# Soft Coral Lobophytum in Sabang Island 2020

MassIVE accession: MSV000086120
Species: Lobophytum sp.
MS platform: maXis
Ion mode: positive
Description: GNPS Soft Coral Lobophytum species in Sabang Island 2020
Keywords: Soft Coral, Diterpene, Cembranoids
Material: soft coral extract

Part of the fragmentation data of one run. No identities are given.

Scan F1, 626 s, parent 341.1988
- VS, 50-100%: 341.1980
- S, 20-50%: 339.1802
- M, 5-20%: 147.0907 213.0983
- W, 0-5%: 145.0739 225.0626

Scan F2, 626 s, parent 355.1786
- VS, 50-100%: 355.1782
- M, 5-20%: 270.0440
- W, 0-5%: 181.0618 273.1244 310.3369

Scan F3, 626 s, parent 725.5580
- VS, 50-100%: 725.5565
- S, 20-50%: 469.3102
- M, 5-20%: 470.3116
- W, 0-5%: 337.2662 471.3138 497.3359 593.5128 594.5143 685.4377 686.4398 722.5716 723.4486

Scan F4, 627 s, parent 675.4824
- VS, 50-100%: 675.4824
- M, 5-20%: 451.2292 563.3532 673.5419
- W, 0-5%: 175.1245 351.1808 375.2411 417.3018 418.3125 452.2271 564.3619 565.3564 604.5229 672.5161

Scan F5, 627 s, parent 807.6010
- VS, 50-100%: 807.6047
- W, 0-5%: 158.9398 184.0542 226.9322 377.3080 572.4901 627.4492 671.5248 725.5606 726.5535 804.6074 805.3493 805.5936 805.6660

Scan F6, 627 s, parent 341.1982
- VS, 50-100%: 341.1978
- S, 20-50%: 339.1807
- M, 5-20%: 119.0572 123.0836 209.0596 225.0540 265.1712 280.2524 339.1435

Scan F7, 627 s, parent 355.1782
- VS, 50-100%: 355.1781
- M, 5-20%: 353.1484
- W, 0-5%: 103.0445 223.0714 295.1013 295.1366 311.1889 339.1580 353.2047

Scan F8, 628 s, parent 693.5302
- VS, 50-100%: 693.5297
- W, 0-5%: 317.2315 411.2648 412.2690 436.2887 651.4879 690.5602 691.4546 691.5355

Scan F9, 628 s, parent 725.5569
- VS, 50-100%: 725.5546
- S, 20-50%: 469.3105
- M, 5-20%: 470.3137 685.4354 686.4306
- W, 0-5%: 193.0625 317.1633 337.2587 471.3178 593.5085 607.3824 722.5588 722.6146 723.5666

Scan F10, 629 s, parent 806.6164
- VS, 50-100%: 806.6157
- W, 0-5%: 803.5818 804.6048

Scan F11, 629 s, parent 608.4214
- VS, 50-100%: 608.4238
- M, 5-20%: 105.0374 165.0669 276.2579 296.3136 310.3004 323.1880 325.1991 351.1809 352.3848 353.2019 354.2055 355.2159 605.4482

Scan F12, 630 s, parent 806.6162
- VS, 50-100%: 806.6163
- W, 0-5%: 496.3261

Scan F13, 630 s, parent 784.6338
- VS, 50-100%: 276.2554
- S, 20-50%: 259.2281 277.2584 586.5566
- M, 5-20%: 294.2671 328.3128 394.3628 424.3714 587.5576 588.5669 604.5669 605.5698 766.6232 767.6230

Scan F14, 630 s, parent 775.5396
- VS, 50-100%: 775.5383
- M, 5-20%: 184.0521 663.4080 664.4075 773.6068
- W, 0-5%: 83.0510 97.0704 149.1074 267.0704 285.0808 347.2461 383.3640 665.4139 772.6149

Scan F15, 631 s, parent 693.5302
- VS, 50-100%: 693.5296
- M, 5-20%: 411.2645
- W, 0-5%: 412.2658 651.4835

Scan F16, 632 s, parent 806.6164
- VS, 50-100%: 806.6155
- W, 0-5%: 128.1161 184.0512 251.1076 496.3211 626.5515 803.6329 803.6904 804.6785

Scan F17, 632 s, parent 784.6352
- VS, 50-100%: 276.2549
- S, 20-50%: 277.2577 328.3119 586.5528
- M, 5-20%: 184.0477 259.2307 260.2269 294.2689 424.3755 587.5620 604.5696 606.5760 766.6252 781.5997

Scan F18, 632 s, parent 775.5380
- VS, 50-100%: 775.5399
- M, 5-20%: 184.0524 663.4068 772.5905 773.6387
- W, 0-5%: 255.1978 267.0712 285.0846 347.2471 371.2442 664.4106 710.5353 717.5306 772.6437

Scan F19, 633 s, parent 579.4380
- VS, 50-100%: 323.1873
- S, 20-50%: 324.1895 579.4355
- M, 5-20%: 325.1970

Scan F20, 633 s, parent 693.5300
- VS, 50-100%: 693.5294
- M, 5-20%: 374.2917 438.2961 630.5420 691.5134
- W, 0-5%: 375.2991 411.2635 412.2641 439.3016 631.5496 632.5504 690.5145 690.5881 691.4595

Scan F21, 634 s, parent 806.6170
- VS, 50-100%: 806.6151
- W, 0-5%: 281.1247 317.2365 347.2480 353.1476 383.3577 409.3789 447.3360 615.3974 718.5368 741.5750 803.6559 804.6137 804.6868

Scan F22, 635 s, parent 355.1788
- VS, 50-100%: 355.1794
- M, 5-20%: 90.9411 279.1437 299.1475 339.1833
- W, 0-5%: 219.1227 353.1782

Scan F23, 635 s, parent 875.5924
- VS, 50-100%: 875.5900
- S, 20-50%: 872.6296 873.6327
- M, 5-20%: 305.0894 323.1011 806.6161 812.6056 815.5606 816.5701
- W, 0-5%: 259.0782 306.0908 807.6168 813.6094 872.7416

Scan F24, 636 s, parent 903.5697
- VS, 50-100%: 625.2660 903.5687
- S, 20-50%: 538.2572 565.2435 626.2681 885.5555
- M, 5-20%: 503.2411 537.2476 539.2582 566.2469 581.2767 607.2574 624.2565 886.5630

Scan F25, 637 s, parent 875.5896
- VS, 50-100%: 875.5902
- S, 20-50%: 872.6277 873.6326
- M, 5-20%: 305.0886 323.1021 362.1499 815.5732
- W, 0-5%: 259.0802 277.0943 755.5418 806.6093 812.6121 817.5754 872.5378

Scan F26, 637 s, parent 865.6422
- VS, 50-100%: 865.6422
- W, 0-5%: 237.0902 251.1073 486.3573 733.4551 794.6284 797.6372 806.6187 861.7770 862.6197 863.5834 863.6637 863.7341

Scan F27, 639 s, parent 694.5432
- VS, 50-100%: 694.5426
- S, 20-50%: 438.2941 691.5098
- M, 5-20%: 374.2949 439.2950 630.5433 631.5458 692.5148
- W, 0-5%: 152.0438 158.9412 289.1645 375.3036 579.3826 632.5520

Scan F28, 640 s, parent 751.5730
- VS, 50-100%: 751.5726
- W, 0-5%: 361.2633 469.3102 470.3116 748.6395 749.6240

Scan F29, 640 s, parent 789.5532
- VS, 50-100%: 789.5521
- M, 5-20%: 279.0721 677.4292 729.5306 786.5871 787.5939
- W, 0-5%: 235.0824 251.0753 261.0606 297.0825 617.4011 675.4616 678.4257 730.5347

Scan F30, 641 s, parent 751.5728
- VS, 50-100%: 751.5723
- W, 0-5%: 469.3101 470.3148 748.6305

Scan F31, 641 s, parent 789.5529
- VS, 50-100%: 789.5524
- M, 5-20%: 279.0749 297.0858 617.4027 729.5309 730.5342 786.5887 787.5942
- W, 0-5%: 207.0820 235.0776 353.1500 674.4609 677.4261 678.4266

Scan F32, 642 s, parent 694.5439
- VS, 50-100%: 694.5428
- S, 20-50%: 438.2961 630.5449
- M, 5-20%: 374.2946 439.3004 631.5475 691.5138 692.5188
- W, 0-5%: 279.2150 375.2998 376.3047 440.2989 579.3857 632.5538

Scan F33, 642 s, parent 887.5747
- VS, 50-100%: 591.2590 609.2717
- S, 20-50%: 592.2636 610.2736 884.6295 885.6320 887.5704
- M, 5-20%: 531.2374 559.2326 593.2668 608.2608 824.5983 869.5670 870.5641

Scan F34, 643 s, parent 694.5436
- VS, 50-100%: 694.5430
- S, 20-50%: 438.2961 630.5443
- M, 5-20%: 374.2946 439.2994 631.5482 691.5137
- W, 0-5%: 152.0437 279.2153 375.2984 376.3050 440.2957 632.5511 692.5162

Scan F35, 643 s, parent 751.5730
- VS, 50-100%: 751.5720
- W, 0-5%: 469.3073 470.3154 694.5421 695.5455 748.6281 749.5531 749.6367

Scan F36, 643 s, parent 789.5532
- VS, 50-100%: 789.5531
- M, 5-20%: 279.0725 297.0843 729.5298 786.5907 787.5968
- W, 0-5%: 207.0836 280.0769 353.1518 617.4059 618.4037 677.4258 678.4272 730.5384

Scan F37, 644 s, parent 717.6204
- VS, 50-100%: 352.3120 416.3118
- S, 20-50%: 353.3148 417.3153
- M, 5-20%: 108.0176 398.2994
- W, 0-5%: 334.3011 354.3152 418.3156

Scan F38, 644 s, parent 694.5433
- VS, 50-100%: 694.5432
- S, 20-50%: 438.2954 630.5441
- M, 5-20%: 374.2945 439.2984 631.5485
- W, 0-5%: 152.0435 279.2161 375.2973 376.3084 440.2964 632.5515 691.5114 692.5150

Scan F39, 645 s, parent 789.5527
- VS, 50-100%: 789.5530
- M, 5-20%: 279.0732 297.0837 729.5284 786.5910 787.5969
- W, 0-5%: 233.0654 251.0734 261.0633 280.0742 298.0876 617.4040 677.4232 730.5348

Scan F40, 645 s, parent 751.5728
- VS, 50-100%: 751.5717
- M, 5-20%: 694.5446 748.6336
- W, 0-5%: 121.0704 165.0660 182.0589 184.0526 469.3090 470.3188 695.5602 747.6468 748.5487 749.5854 749.6182

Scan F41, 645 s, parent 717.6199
- VS, 50-100%: 352.3118 416.3126
- S, 20-50%: 353.3169
- M, 5-20%: 108.0175 369.3423 398.3017 417.3130 418.3105 715.5635
- W, 0-5%: 90.0046 147.0900 323.1905 354.3244

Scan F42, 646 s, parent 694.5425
- VS, 50-100%: 694.5426
- S, 20-50%: 438.2955 630.5435
- M, 5-20%: 374.2939 439.2990 631.5472 691.5135
- W, 0-5%: 279.2149 289.1657 375.2975 376.3103 440.2960 632.5508 692.5134

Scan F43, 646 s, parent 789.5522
- VS, 50-100%: 789.5508
- S, 20-50%: 279.0716 297.0840
- M, 5-20%: 233.0632 251.0751 298.0885 729.5286 786.5928
- W, 0-5%: 261.0617 280.0752 353.1477 617.4045 730.5363 787.6093

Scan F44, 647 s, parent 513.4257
- VS, 50-100%: 513.4240
- M, 5-20%: 256.2475 283.2483 356.3751 510.5845
- W, 0-5%: 123.0565 139.0432 175.0132 237.0888 265.0874 311.2751 343.2093 411.2052 511.2739

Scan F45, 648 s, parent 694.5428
- VS, 50-100%: 694.5425
- S, 20-50%: 438.2955 630.5433
- M, 5-20%: 374.2939 439.2994 631.5499 691.5140
- W, 0-5%: 152.0440 289.1619 375.2980 440.2944 559.5118 632.5563 692.5240

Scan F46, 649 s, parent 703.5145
- VS, 50-100%: 703.5146
- M, 5-20%: 591.3859 592.3888
- W, 0-5%: 190.1028 286.1321 304.1425 322.1546 350.1518 434.2824 462.2806 479.2584 480.2617 593.3930 700.5670

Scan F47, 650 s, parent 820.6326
- VS, 50-100%: 820.6328
- W, 0-5%: 104.0767 146.9572 184.0526 348.1360 496.3267 759.5259 760.5380 817.6985 818.6166 818.6876

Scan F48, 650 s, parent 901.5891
- VS, 50-100%: 591.2593 592.2645
- S, 20-50%: 623.2853 901.5821
- M, 5-20%: 531.2388 559.2311 563.2654 593.2692 622.2848 624.2910 625.2585 628.2410 869.5604 870.5707

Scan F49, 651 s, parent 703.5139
- VS, 50-100%: 703.5129
- M, 5-20%: 479.2571 591.3857 592.3892
- W, 0-5%: 286.1331 304.1427 322.1551 350.1487 434.2829 461.2439 462.2758 480.2573 593.3925

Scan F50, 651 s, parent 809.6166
- VS, 50-100%: 809.6147
- W, 0-5%: 158.9395 226.9349 245.1018 527.3502 806.5941 807.6648

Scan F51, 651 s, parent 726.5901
- VS, 50-100%: 253.0555
- S, 20-50%: 181.0284 209.0616 327.1329 685.4380
- M, 5-20%: 207.0461 235.0431 271.0672 309.1207 317.1602 439.2658 587.5187 686.4475
- W, 0-5%: 181.0637

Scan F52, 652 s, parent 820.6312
- VS, 50-100%: 820.6322
- M, 5-20%: 348.1399 759.5331 818.6157
- W, 0-5%: 146.9572 184.0540 258.1346 302.1210 330.1243 635.5286 760.5331 817.6069 817.6704 818.6865

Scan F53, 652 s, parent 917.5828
- VS, 50-100%: 551.2623 552.2681 917.5833
- S, 20-50%: 639.2816 640.2820
- M, 5-20%: 553.2719 607.2567 638.2747 830.5827 831.5768
- W, 0-5%: 579.2607 608.2562 641.2866 885.5533

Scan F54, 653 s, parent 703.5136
- VS, 50-100%: 703.5133
- M, 5-20%: 591.3854 592.3911
- W, 0-5%: 286.1306 322.1552 350.1495 367.1302 461.2488 462.2715 479.2563 480.2607 593.3904

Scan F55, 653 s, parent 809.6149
- VS, 50-100%: 809.6146
- W, 0-5%: 226.9335 527.3582

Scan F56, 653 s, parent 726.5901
- VS, 50-100%: 253.0552
- S, 20-50%: 181.0279 309.1244 685.4421
- M, 5-20%: 163.0510 191.0510 207.0466 209.0592 235.0463 254.0607 317.1595 327.1298 686.4337 726.5810

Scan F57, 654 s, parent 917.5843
- VS, 50-100%: 551.2654 552.2693 639.2839 917.5775
- M, 5-20%: 553.2686 579.2603 607.2542 608.2545 638.2811 640.2802 641.2957 830.5712 831.5662 885.5521

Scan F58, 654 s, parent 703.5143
- VS, 50-100%: 703.5143
- M, 5-20%: 591.3875 592.3886
- W, 0-5%: 97.0690 311.2607 350.1513 461.2422 479.2581 480.2629 517.3113 535.3276 593.3959

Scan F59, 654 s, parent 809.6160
- VS, 50-100%: 809.6151
- W, 0-5%: 527.3593 528.3629 807.6276

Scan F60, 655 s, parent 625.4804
- VS, 50-100%: 309.2063 622.0279
- S, 20-50%: 623.0316
- M, 5-20%: 310.2115 369.2290 393.9642 477.9805 540.0022 565.4579
- W, 0-5%: 311.2096 413.9672 475.9853 558.0201 566.4590

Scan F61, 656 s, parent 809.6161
- VS, 50-100%: 809.6157
- W, 0-5%: 184.0531 203.1586 527.3560 528.3511 555.2207 583.2582 754.5909 767.5674 806.5990 807.5768 807.6359 807.6992

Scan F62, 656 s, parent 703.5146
- VS, 50-100%: 703.5145
- M, 5-20%: 479.2592 591.3842
- W, 0-5%: 97.0708 158.9397 203.1626 255.1941 409.3757 551.3212 551.3535 592.3910 607.3857 701.4440 701.5613

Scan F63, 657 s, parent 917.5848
- VS, 50-100%: 639.2822 917.5836
- S, 20-50%: 579.2594 607.2541 640.2851 885.5582 886.5608
- M, 5-20%: 552.2718 565.2433 580.2633 606.2502 608.2564 641.2888 799.5565

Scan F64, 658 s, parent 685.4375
- VS, 50-100%: 685.4377
- W, 0-5%: 322.3073

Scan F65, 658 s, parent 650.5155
- VS, 50-100%: 650.5167
- S, 20-50%: 394.2689 586.5175
- M, 5-20%: 330.2648 332.2789 395.2725 587.5206 647.4343 647.5246 648.4426 648.5182
- W, 0-5%: 193.0606 221.0970 396.2881

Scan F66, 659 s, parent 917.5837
- VS, 50-100%: 639.2814 917.5836
- S, 20-50%: 579.2593 580.2625 607.2546 640.2855 885.5576 886.5612
- M, 5-20%: 503.2416 552.2709 565.2451 606.2475 608.2573 799.5541

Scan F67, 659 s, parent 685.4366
- VS, 50-100%: 685.4373

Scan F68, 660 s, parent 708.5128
- VS, 50-100%: 495.2612 551.3264 607.3898 663.4558
- S, 20-50%: 496.2665 552.3314 608.3941 664.4597
- M, 5-20%: 439.1978 497.2712 553.3342 609.3981 665.4593
- W, 0-5%: 440.2083

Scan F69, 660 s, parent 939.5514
- VS, 50-100%: 601.2283 602.2306
- S, 20-50%: 603.2308 629.2267
- M, 5-20%: 555.1848 574.2434 604.2314 628.2160 630.2249 631.2265 660.2401 661.2474 879.5330 939.5539

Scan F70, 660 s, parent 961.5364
- VS, 50-100%: 623.2111 624.2141 651.2059 682.2258 683.2295
- S, 20-50%: 579.2205 580.2208 625.2143 652.2125 653.2064 684.2302
- M, 5-20%: 581.2228 626.2178 961.5370

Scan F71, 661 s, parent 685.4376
- VS, 50-100%: 685.4370

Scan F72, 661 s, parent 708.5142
- VS, 50-100%: 495.2625 551.3265 607.3903 663.4544
- S, 20-50%: 496.2657 552.3296 608.3934 664.4577
- M, 5-20%: 439.1977 553.3352 609.3972 665.4603
- W, 0-5%: 440.2011 497.2701

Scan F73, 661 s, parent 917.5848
- VS, 50-100%: 639.2820 917.5834
- S, 20-50%: 579.2581 580.2655 607.2542 640.2849 885.5577 886.5594
- M, 5-20%: 521.2528 552.2715 565.2438 566.2443 608.2596 799.5511

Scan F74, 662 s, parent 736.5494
- VS, 50-100%: 736.5551
- S, 20-50%: 74.0613 480.3088 672.5546
- M, 5-20%: 416.3080 417.3111 481.3082 673.5586
- W, 0-5%: 358.2996 418.3225 482.3033 607.4001 614.5447 630.5464

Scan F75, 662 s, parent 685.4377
- VS, 50-100%: 685.4375

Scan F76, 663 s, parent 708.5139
- VS, 50-100%: 495.2626 551.3265 607.3904 663.4547
- S, 20-50%: 496.2661 552.3301 608.3932 664.4578
- M, 5-20%: 439.1985 553.3327 609.3973 665.4603
- W, 0-5%: 440.2021 497.2689

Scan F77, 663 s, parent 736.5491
- VS, 50-100%: 736.5539
- S, 20-50%: 480.3083 672.5545
- M, 5-20%: 74.0609 416.3079 481.3112 673.5605
- W, 0-5%: 417.3084 418.3217 482.3091 614.5464 630.5416 669.5452 674.5604

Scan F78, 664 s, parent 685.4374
- VS, 50-100%: 685.4373

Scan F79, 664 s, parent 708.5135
- VS, 50-100%: 495.2627 551.3261 607.3904 663.4556
- S, 20-50%: 496.2671 552.3298 608.3931 664.4583
- M, 5-20%: 439.1982 440.2015 553.3392 609.3979 665.4613
- W, 0-5%: 497.2690

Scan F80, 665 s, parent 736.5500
- VS, 50-100%: 736.5543
- S, 20-50%: 480.3036 672.5543
- M, 5-20%: 74.0613 416.3074 481.3111 673.5573
- W, 0-5%: 315.1842 417.3012 614.5466 669.5439 670.5309 674.5665 733.5605

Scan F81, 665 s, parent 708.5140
- VS, 50-100%: 495.2626 551.3268 607.3908 663.4558
- S, 20-50%: 439.1978 496.2649 552.3300 608.3963 664.4582
- M, 5-20%: 497.2749 553.3349 609.3945 705.5750
- W, 0-5%: 665.4682

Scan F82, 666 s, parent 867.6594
- VS, 50-100%: 867.6593
- W, 0-5%: 226.9272 585.4099 591.2612 592.2579 865.7204

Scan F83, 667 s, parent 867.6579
- VS, 50-100%: 867.6597
- W, 0-5%: 203.0457 559.5120 585.3979 591.2595 731.6168 799.5803 865.6813 865.7316

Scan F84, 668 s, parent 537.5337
- VS, 50-100%: 282.2663
- S, 20-50%: 283.2694 299.2924
- M, 5-20%: 281.2813 300.2981

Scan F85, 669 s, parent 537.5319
- VS, 50-100%: 282.2661
- S, 20-50%: 283.2690
- M, 5-20%: 281.2813 299.2930
- W, 0-5%: 300.2971

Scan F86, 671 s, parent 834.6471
- VS, 50-100%: 834.6476

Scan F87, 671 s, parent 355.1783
- VS, 50-100%: 355.1775
- M, 5-20%: 147.0540 181.0599 223.0739 295.1356 353.1328 353.1705
- W, 0-5%: 91.0243 153.0665 203.0398 353.2613

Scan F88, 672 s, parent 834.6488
- VS, 50-100%: 834.6478

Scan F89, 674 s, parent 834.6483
- VS, 50-100%: 834.6483
- W, 0-5%: 393.1789 404.3498 425.2223 496.3205 553.2905 563.4573 701.5481 768.5803 769.5956 831.5814 831.6464 832.6194 832.7179

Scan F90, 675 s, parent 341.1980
- VS, 50-100%: 341.1975
- S, 20-50%: 339.1869
- M, 5-20%: 145.0758 146.9797 209.0586 211.0418 253.1241 339.1312

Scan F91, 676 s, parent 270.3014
- VS, 50-100%: 270.3011
- S, 20-50%: 186.2003
- M, 5-20%: 226.2348
- W, 0-5%: 83.0516 97.0693 102.0957 133.9642 134.9748 184.1854 187.2029 227.2365 229.0923 230.1255 254.2342
